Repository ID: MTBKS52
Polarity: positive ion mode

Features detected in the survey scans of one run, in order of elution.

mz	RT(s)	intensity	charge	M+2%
568.540	962	7.3e1	-	-
648.589	962	6.7e1	-	-
275.270	962	3.9e1	-	-
200.161	962	3.7e1	-	-
567.530	962	3.6e1	-	-
702.643	962	3.5e1	-	-
704.634	962	3.5e1	-	-
525.482	962	2.8e1	-	-
570.539	962	2.7e1	-	-
273.161	962	2.3e1	-	-
521.458	962	2.2e1	-	-
535.474	962	2.2e1	-	-
497.468	962	1.6e1	-	-
646.583	962	5.8e1	-	-
674.595	962	4.6e1	-	-
635.575	962	4.3e1	-	-
605.543	962	4.0e1	-	-
284.287	962	3.9e1	-	-
528.512	962	2.4e1	-	-
927.156	962	1.8e1	-	-
644.559	963	5.5e1	-	-
548.478	963	5.4e1	-	-
577.508	963	4.2e1	-	-
690.625	963	3.5e1	-	-
694.654	963	3.0e1	-	-
696.612	963	2.3e1	-	-
620.567	963	8.3e1	-	-
618.540	963	7.5e1	-	-
554.528	963	7.2e1	-	-
596.569	963	6.6e1	-	-
678.637	963	4.3e1	-	-
111.525	963	3.6e1	-	-
631.547	963	3.3e1	-	-
575.487	963	3.0e1	-	-
659.587	963	2.4e1	-	-
839.423	963	1.8e1	-	-
938.511	963	1.7e1	-	-
563.497	964	2.9e1	-	-
545.438	964	1.6e1	-	-
811.434	965	6.3e1	-	-
540.512	965	5.9e1	-	-
581.537	965	5.2e1	-	-
593.532	965	4.6e1	-	-
658.573	965	4.1e1	-	-
704.644	965	3.6e1	-	-
141.986	965	3.5e1	-	-
573.357	965	1.6e1	-	-
646.571	965	5.4e1	-	-
510.471	965	3.9e1	-	-
512.493	965	3.9e1	-	-
603.524	965	3.7e1	-	-
518.431	965	2.4e1	-	-
782.499	965	1.7e1	-	-
110.023	965	1.6e1	-	-
538.503	966	6.9e1	-	-
632.564	966	6.8e1	-	-
672.592	966	4.1e1	-	-
146.985	966	3.8e1	-	-
656.567	966	3.5e1	-	-
182.967	966	3.2e1	-	-
684.580	966	3.2e1	-	-
520.441	966	3.1e1	-	-
714.634	966	2.7e1	-	-
506.435	966	2.2e1	-	-
782.514	966	2.0e1	-	-
732.674	966	2.0e1	-	-
442.291	966	1.7e1	-	-
406.314	966	1.5e1	-	-
638.598	966	5.4e1	-	-
184.987	966	4.4e1	-	-
674.620	966	4.4e1	-	-
611.579	966	2.6e1	-	-
484.459	966	2.4e1	-	-
712.631	966	2.4e1	-	-
547.470	966	2.0e1	-	-
550.494	967	7.4e1	-	-
546.460	967	4.5e1	1	-
628.869	967	2.1e1	-	-
699.602	967	1.7e1	-	-
590.520	967	7.5e1	-	-
536.477	967	6.4e1	1	-
595.554	967	5.3e1	-	-
593.542	967	5.3e1	-	-
690.637	967	4.4e1	-	-
658.583	967	4.1e1	-	-
629.538	967	3.0e1	-	-
555.526	967	3.0e1	-	-
648.599	968	6.8e1	-	-
636.595	968	6.6e1	-	-
588.507	968	5.9e1	-	-
676.618	968	4.1e1	-	-
508.453	968	4.1e1	1	-
520.449	968	3.6e1	-	-
615.530	968	3.0e1	-	-
718.653	968	2.8e1	-	-
670.573	968	2.7e1	-	-
804.498	968	2.0e1	-	-
608.566	968	8.5e1	-	-
604.541	968	6.6e1	-	-
144.986	968	6.3e1	-	-
650.616	968	5.5e1	-	-
670.584	968	3.2e1	-	-
549.475	968	3.0e1	-	-
643.554	968	2.4e1	-	-
145.954	968	1.8e1	-	-
606.346	969	5.2e1	-	-
534.468	969	4.2e1	-	-
686.603	969	3.3e1	-	-
647.590	969	3.2e1	-	-
186.977	969	2.4e1	-	-
742.656	969	1.5e1	-	-
638.612	969	5.4e1	-	-
652.614	969	4.4e1	-	-
143.964	969	3.8e1	-	-
494.442	969	2.4e1	-	-
607.340	969	1.8e1	-	-
579.531	970	4.5e1	-	-
555.543	970	2.9e1	-	-
625.602	970	2.8e1	-	-
631.559	970	2.7e1	-	-
397.270	970	2.2e1	-	-
705.644	970	1.9e1	-	-
419.282	970	1.5e1	-	-
554.528	970	7.6e1	-	-
617.378	970	3.7e1	-	-
628.528	970	3.6e1	-	-
228.193	970	2.7e1	-	-
452.395	970	1.6e1	-	-
492.411	970	1.4e1	-	-
599.379	971	6.3e1	-	-
250.170	971	6.0e1	-	-
268.221	971	5.8e1	-	-
542.514	971	3.6e1	-	-
665.623	971	3.2e1	-	-
694.667	971	2.7e1	-	-
226.949	971	2.0e1	-	-
646.576	971	6.3e1	-	-
600.378	971	6.1e1	-	-
301.274	971	4.4e1	-	-
581.531	971	4.1e1	-	-
702.636	971	3.8e1	-	-
642.546	971	3.8e1	-	-
589.508	971	3.1e1	-	-
601.373	971	2.9e1	-	-
528.514	971	2.4e1	-	-
515.315	971	1.8e1	-	-
717.633	971	1.8e1	-	-
740.636	971	1.4e1	-	-
622.579	972	7.8e1	-	-
688.624	972	4.7e1	-	-
666.624	972	4.6e1	-	-
584.338	972	4.2e1	-	-
619.560	972	3.5e1	-	-
732.692	972	2.2e1	-	-
141.986	972	2.1e1	-	-
691.647	972	1.9e1	-	-
223.989	972	1.9e1	-	-
478.413	972	1.5e1	-	-
569.547	972	3.0e1	-	-
145.959	972	2.0e1	-	-
562.337	973	7.6e1	2	-
610.579	973	6.2e1	-	-
780.489	973	2.6e1	-	-
659.590	973	2.6e1	-	-
484.447	973	2.3e1	-	-
102.095	973	1.8e1	-	-
620.561	973	8.6e1	-	-
664.625	973	5.3e1	-	-
560.476	973	5.2e1	-	-
674.597	973	4.8e1	-	-
656.552	973	4.1e1	1	-
811.409	973	2.2e1	-	-
636.588	974	7.6e1	-	-
540.819	974	4.3e1	-	-
184.983	974	3.7e1	-	-
583.558	974	3.2e1	-	-
577.524	974	4.3e1	-	-
596.568	975	6.4e1	-	-
652.629	975	4.6e1	-	-
645.576	975	3.0e1	-	-
182.189	975	2.6e1	-	-
544.463	975	2.0e1	-	-
781.482	975	1.7e1	-	-
548.477	975	5.2e1	-	-
658.570	975	4.7e1	-	-
371.088	975	3.9e1	-	-
547.454	975	2.7e1	-	-
656.175	975	2.4e1	-	-
619.540	976	4.3e1	-	-
565.501	976	3.8e1	-	-
702.638	976	3.7e1	-	-
724.635	976	2.4e1	-	-
613.482	976	2.4e1	-	-
734.680	976	1.8e1	-	-
223.985	976	1.7e1	-	-
736.689	976	1.7e1	-	-
839.441	976	1.7e1	-	-
664.613	976	5.0e1	-	-
678.627	976	4.5e1	-	-
686.616	976	4.2e1	-	-
